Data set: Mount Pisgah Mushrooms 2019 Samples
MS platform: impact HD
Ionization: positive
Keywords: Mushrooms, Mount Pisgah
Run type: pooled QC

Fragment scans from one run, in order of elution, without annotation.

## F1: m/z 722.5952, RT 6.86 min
Mass	RA
95.0562	99
120.9396	247
457.2270	84
460.3585	181
578.5213	344
599.5037	639
600.5057	418
601.5125	164
621.4857	999
622.4894	652
623.4950	217
719.4624	296
720.4708	244
722.5977	480

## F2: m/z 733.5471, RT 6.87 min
Mass	RA
120.9410	56
163.9873	165
184.0532	304
236.1329	303
456.3634	107
474.3752	999
475.3784	197
480.3645	104
498.3749	384
499.3796	77
575.5012	186
597.4886	114
695.4759	53
733.5525	104

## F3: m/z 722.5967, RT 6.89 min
Mass	RA
95.0564	94
120.9392	268
263.2216	128
460.3595	137
578.5191	432
599.5021	616
600.5066	403
601.5096	137
621.4844	999
622.4883	641
623.4938	276
719.4639	384
720.4656	239
722.5970	453

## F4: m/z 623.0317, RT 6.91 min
Mass	RA
269.9275	48
331.9433	130
351.9494	54
393.9618	162
413.9705	110
415.9658	108
455.9825	184
475.9880	184
477.9841	304
478.9771	53
540.0026	879
541.0034	85
558.0115	230
623.0314	999

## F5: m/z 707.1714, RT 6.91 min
Mass	RA
223.0482	38
236.1353	26
299.0503	31
355.0627	22
356.0616	54
357.0564	49
358.0548	25
359.0127	18
361.0144	28
373.0859	24
429.0814	20
431.0864	26
474.3777	44
707.1706	999

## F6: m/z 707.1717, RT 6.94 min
Mass	RA
223.0471	61
355.0608	55
356.0651	51
357.0595	78
359.0191	37
472.3582	70
474.3734	177
475.3706	35
495.2602	39
551.3182	52
607.3923	44
613.4853	37
705.5358	41
707.1710	999

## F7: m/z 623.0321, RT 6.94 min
Mass	RA
289.9313	62
331.9420	103
351.9486	83
393.9611	164
413.9696	99
415.9671	105
455.9845	123
457.9790	51
475.9898	140
477.9851	255
540.0016	853
541.0075	99
558.0143	275
623.0302	999

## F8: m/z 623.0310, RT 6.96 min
Mass	RA
289.9301	68
331.9415	69
351.9498	51
353.9460	38
393.9634	147
413.9697	93
415.9621	98
455.9824	176
475.9883	182
477.9851	329
540.0042	763
541.0037	98
558.0148	289
623.0309	999

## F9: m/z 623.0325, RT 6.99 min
Mass	RA
289.9272	68
331.9432	94
351.9512	62
393.9620	143
413.9685	78
415.9648	118
455.9803	119
475.9896	155
477.9849	309
478.9744	43
540.0045	838
541.0053	97
558.0150	293
623.0310	999

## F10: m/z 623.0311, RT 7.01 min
Mass	RA
329.9459	51
331.9411	90
351.9507	87
393.9626	187
413.9680	100
415.9662	111
455.9806	197
457.9780	60
475.9911	174
477.9838	318
540.0035	999
541.0055	62
558.0142	347
623.0319	970

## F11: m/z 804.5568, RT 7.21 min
Mass	RA
95.0540	52
146.9580	977
263.2240	70
465.2344	54
502.3279	67
599.5055	375
600.5037	161
621.4865	999
622.4891	577
623.4891	80
745.4794	818
746.4827	368
747.4963	110
804.5551	919

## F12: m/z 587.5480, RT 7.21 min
Mass	RA
176.0448	19
255.0997	14
419.1474	19
437.1905	23
558.0269	16
585.4887	17
585.5470	26
587.5479	999

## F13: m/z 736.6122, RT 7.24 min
Mass	RA
163.9859	65
236.1329	104
456.3659	46
461.2031	28
474.3747	362
475.3800	116
480.3643	32
498.3765	152
499.3774	36
575.5013	52
576.5071	31
597.4860	47
695.4661	27
736.6125	999

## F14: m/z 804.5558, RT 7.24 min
Mass	RA
86.0659	111
146.9587	972
263.2252	39
465.2293	57
524.3112	41
599.5042	312
600.5043	169
621.4847	971
622.4888	408
623.4930	115
745.4808	668
746.4830	328
747.4803	91
804.5554	999

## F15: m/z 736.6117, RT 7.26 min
Mass	RA
120.9399	30
163.9863	42
236.1338	128
456.3643	44
474.3745	339
475.3791	85
480.3636	39
498.3746	130
499.3788	44
575.5048	45
576.5059	27
597.4868	37
695.4630	26
736.6125	999

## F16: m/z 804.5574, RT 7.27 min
Mass	RA
86.0662	125
146.9578	906
164.9698	68
263.2204	66
465.2306	63
599.5040	410
600.5042	162
621.4855	999
622.4893	405
623.4913	101
745.4810	765
746.4829	329
747.4884	104
804.5555	915

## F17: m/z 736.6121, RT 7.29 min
Mass	RA
120.9399	27
163.9866	48
236.1324	123
237.1352	22
456.3618	57
474.3750	405
475.3773	118
480.3625	57
498.3756	156
499.3787	57
575.4981	36
576.5034	29
597.4858	44
736.6109	999

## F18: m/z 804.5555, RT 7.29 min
Mass	RA
86.0651	112
146.9581	949
184.0503	34
263.2175	53
465.2275	98
599.5023	367
600.5079	146
621.4848	999
622.4904	518
623.4931	78
745.4815	866
746.4822	299
747.4893	86
804.5556	962

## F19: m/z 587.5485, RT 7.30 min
Mass	RA
123.0155	7
247.1878	7
587.5479	999

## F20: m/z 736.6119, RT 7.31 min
Mass	RA
163.9864	56
236.1329	126
237.1351	21
456.3639	49
474.3742	371
475.3788	117
476.3774	19
480.3619	52
498.3748	136
499.3816	39
575.5035	36
576.5092	22
597.4856	26
736.6118	999

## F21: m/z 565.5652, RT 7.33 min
Mass	RA
281.2820	162
282.2656	999
283.2685	205
299.2932	255
300.2964	60
309.3146	175
310.2980	949
311.3023	240
327.3262	212
328.3297	72
565.5634	95

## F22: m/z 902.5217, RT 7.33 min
Mass	RA
208.0433	130
230.0261	260
231.0290	46
305.9704	165
325.9981	48
328.0084	999
329.0123	98
330.0143	34
336.1152	31
597.4834	45
601.5193	156
602.5167	75
695.4585	39
902.5203	118

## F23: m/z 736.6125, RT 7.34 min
Mass	RA
144.0790	26
163.9853	42
236.1325	142
456.3607	54
461.1997	19
474.3743	386
475.3785	132
476.3815	22
480.3655	42
498.3756	139
499.3780	57
575.5020	31
597.4846	29
736.6123	999

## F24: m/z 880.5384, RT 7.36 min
Mass	RA
208.0412	557
209.0449	58
263.2198	46
305.9676	75
337.2713	45
575.5014	999
576.5040	453
577.5159	75

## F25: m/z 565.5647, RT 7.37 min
Mass	RA
281.2821	151
282.2654	999
283.2686	197
299.2930	230
309.3141	133
310.2987	883
311.3016	209
327.3280	177
328.3323	42
565.5660	72

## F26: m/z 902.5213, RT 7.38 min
Mass	RA
104.0784	33
208.0423	178
230.0246	179
305.9689	244
306.9701	38
325.9955	32
328.0082	999
329.0132	146
336.1111	30
597.4891	31
599.5038	32
601.5190	161
602.5252	69
902.5206	124

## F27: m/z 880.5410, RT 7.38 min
Mass	RA
109.0745	50
135.0922	39
208.0431	412
239.2208	36
305.9697	62
471.1108	31
575.5018	999
576.5044	451
577.5080	93
763.4327	37

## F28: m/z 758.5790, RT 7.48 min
Mass	RA
184.0530	999
185.0571	70
599.5010	85
600.5059	42
671.5259	109
672.5301	62
758.5823	102

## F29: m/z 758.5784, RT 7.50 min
Mass	RA
184.0528	999
185.0572	47
599.5054	90
600.5063	41
671.5240	135
672.5250	65
758.5889	101

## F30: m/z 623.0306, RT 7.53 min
Mass	RA
287.9376	44
290.9112	53
331.9413	111
353.9396	49
393.9634	180
413.9701	122
415.9677	78
455.9809	140
475.9890	159
477.9851	348
540.0021	797
541.0015	85
558.0134	303
623.0331	999

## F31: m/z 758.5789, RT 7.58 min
Mass	RA
184.0532	999
185.0553	72
599.5037	129
600.5085	35
671.5204	147
672.5268	73
758.5839	99

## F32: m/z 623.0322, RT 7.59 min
Mass	RA
331.9414	118
353.9435	88
393.9604	164
413.9713	81
415.9644	136
455.9835	131
457.9781	59
475.9862	193
477.9837	334
478.9932	70
540.0046	920
541.0013	95
558.0127	287
623.0319	999

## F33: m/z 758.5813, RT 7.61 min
Mass	RA
184.0527	999
185.0546	51
599.5031	130
600.5087	33
601.5209	34
671.5245	239
672.5237	116
758.5911	157

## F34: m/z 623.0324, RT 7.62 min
Mass	RA
331.9424	52
351.9521	53
393.9607	210
413.9707	86
415.9680	106
455.9785	197
457.9787	93
475.9878	118
477.9873	323
540.0024	856
541.0072	60
558.0132	211
619.4432	58
623.0305	999

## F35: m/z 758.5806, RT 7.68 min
Mass	RA
184.0529	999
185.0565	82
575.5004	36
599.5029	113
600.5049	58
601.5188	35
671.5224	220
672.5285	138
673.5243	41
684.5519	38
685.5538	31
758.5916	221

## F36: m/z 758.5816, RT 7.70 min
Mass	RA
184.0526	999
185.0556	82
575.5027	37
599.4998	117
601.5184	39
671.5211	254
672.5280	184
673.5300	31
684.5587	39
755.4636	31
758.5877	198

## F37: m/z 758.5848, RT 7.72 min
Mass	RA
184.0526	999
185.0573	51
263.2178	32
575.5049	47
599.4971	116
600.5010	58
601.5192	43
671.5272	333
672.5255	156
673.5296	40
684.5540	34
758.5888	235

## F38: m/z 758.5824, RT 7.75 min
Mass	RA
184.0529	999
185.0578	43
575.5027	46
599.5017	147
600.5122	37
601.5154	75
671.5236	318
672.5261	192
673.5290	44
684.5633	38
756.5562	32
758.5865	198

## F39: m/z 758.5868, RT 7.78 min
Mass	RA
184.0530	999
185.0560	68
415.2776	31
575.5034	45
599.5011	126
600.5082	63
601.5201	47
602.5172	33
671.5226	331
672.5287	130
673.5178	38
684.5532	44
758.5916	216

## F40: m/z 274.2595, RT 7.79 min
Mass	RA
88.0466	64
102.0627	97
105.0401	69
117.0405	70
155.0625	53
178.0583	55
191.0670	122
217.0842	62
218.0933	62
233.1123	61
254.2372	90
256.2479	269
274.2580	999

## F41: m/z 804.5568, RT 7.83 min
Mass	RA
132.0775	57
146.9579	999
465.2321	84
575.4920	72
599.5034	249
600.5054	80
621.4876	699
622.4904	372
623.4952	86
745.4833	529
746.4843	246
747.4858	95
765.4442	59
804.5577	740

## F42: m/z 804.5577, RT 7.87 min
Mass	RA
86.0660	118
132.0776	98
146.9585	971
575.4984	92
599.5026	336
600.5049	117
621.4860	999
622.4901	446
623.4950	99
745.4795	581
746.4821	368
747.4899	112
765.4510	87
804.5555	976

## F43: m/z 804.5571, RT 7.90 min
Mass	RA
86.0663	109
146.9581	942
164.9720	97
465.2377	76
575.4941	110
599.5015	385
600.5027	159
621.4846	997
622.4876	458
745.4774	610
746.4864	363
747.4860	138
765.4448	140
804.5583	999

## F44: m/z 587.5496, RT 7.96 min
Mass	RA
162.0267	25
176.0472	37
184.9596	35
192.9877	37
209.0993	23
295.1793	26
365.0980	38
384.7157	25
433.2531	24
459.3199	28
585.4040	25
585.4417	44
585.5207	29
587.5466	999

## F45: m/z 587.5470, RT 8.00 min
Mass	RA
133.9929	24
184.9603	60
193.0248	21
205.0474	37
218.0591	27
251.0714	23
267.1049	23
281.1212	26
284.2720	29
365.1010	43
459.3254	26
585.4489	55
585.5288	29
587.5482	999

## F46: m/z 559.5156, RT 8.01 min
Mass	RA
123.0164	50
162.0264	46
176.0456	42
184.9580	57
190.0256	29
200.9581	36
202.0283	36
330.1281	31
557.2172	29
557.4379	144
559.5166	999

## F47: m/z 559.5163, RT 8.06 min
Mass	RA
133.9955	35
184.9591	70
339.1743	36
346.8748	38
557.4366	118
559.5153	999

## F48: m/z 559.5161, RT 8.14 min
Mass	RA
123.0151	26
162.0300	32
176.0440	71
179.0846	28
184.9568	42
207.0780	32
365.0927	30
557.4503	96
559.5128	999

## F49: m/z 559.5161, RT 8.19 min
Mass	RA
175.0149	37
176.0426	48
184.9598	42
192.9898	30
218.0605	26
242.9248	32
365.0990	41
557.3604	27
557.4388	76
557.4808	40
559.5153	999

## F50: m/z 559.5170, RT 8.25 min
Mass	RA
158.9400	40
176.0437	62
184.9581	43
227.0090	28
365.1037	30
557.2911	27
557.4346	81
559.5173	999

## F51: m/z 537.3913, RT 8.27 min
Mass	RA
174.0329	25
176.0419	69
184.8734	25
184.9583	23
242.9191	26
282.2648	151
283.2646	39
295.1347	37
311.2804	31
341.1908	34
369.1950	25
381.8044	26
535.3444	30
537.3931	999

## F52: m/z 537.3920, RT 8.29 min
Mass	RA
176.0093	43
176.0481	32
184.9601	73
256.2498	41
281.2853	38
282.2661	149
283.2718	34
295.1812	39
299.2914	65
311.2856	39
365.0910	37
501.0206	33
535.3159	42
537.3925	999

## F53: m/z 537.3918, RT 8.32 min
Mass	RA
176.0425	18
184.9598	34
200.9533	10
249.1274	11
256.2440	24
282.2670	63
283.2690	30
295.1776	11
299.2939	17
311.2811	27
370.2015	12
535.2801	12
535.3754	16
537.3917	999

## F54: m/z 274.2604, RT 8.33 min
Mass	RA
105.0420	66
106.0602	67
117.0418	145
126.0312	63
146.0482	51
212.2228	58
218.0862	64
254.2351	60
256.2502	137
257.2505	61
274.2607	999

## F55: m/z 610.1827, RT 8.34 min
Mass	RA
167.0332	121
184.9615	137
221.0645	121
239.0773	163
266.9826	144
281.0384	91
282.2691	98
284.9962	243
299.0475	318
300.0461	96
355.0609	999
356.0591	285
357.0550	191
365.1013	104

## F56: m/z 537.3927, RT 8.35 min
Mass	RA
133.9930	18
162.0265	20
176.0446	50
184.9586	40
197.0611	15
200.9519	15
281.2849	27
282.2656	71
283.2609	25
284.2802	14
299.2938	21
535.2568	15
535.3176	18
537.3925	999

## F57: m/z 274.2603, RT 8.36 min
Mass	RA
88.0448	157
91.0258	50
105.0413	85
106.0585	125
115.0250	49
176.0449	68
178.0575	58
191.0721	68
230.1199	51
233.1133	59
254.2310	76
256.2505	224
274.2596	999

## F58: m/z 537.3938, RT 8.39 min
Mass	RA
162.0288	99
176.0486	117
184.9606	125
193.0657	54
281.2826	77
282.2650	296
283.2516	56
311.2941	77
323.1296	61
341.1983	59
365.0962	68
535.2781	104
535.3147	70
537.3935	999

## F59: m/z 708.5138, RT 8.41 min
Mass	RA
437.1868	73
439.2043	131
474.3700	108
495.2628	805
496.2641	255
551.3243	999
552.3284	407
553.3333	120
607.3890	852
608.3924	460
609.4001	76
663.4556	709
664.4556	338
708.5093	100

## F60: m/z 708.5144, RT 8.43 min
Mass	RA
439.1990	174
474.3744	57
495.2633	871
496.2645	225
497.2682	87
551.3262	954
552.3310	417
553.3392	60
607.3896	999
608.3934	360
609.3976	108
663.4549	718
664.4578	308
665.4566	95
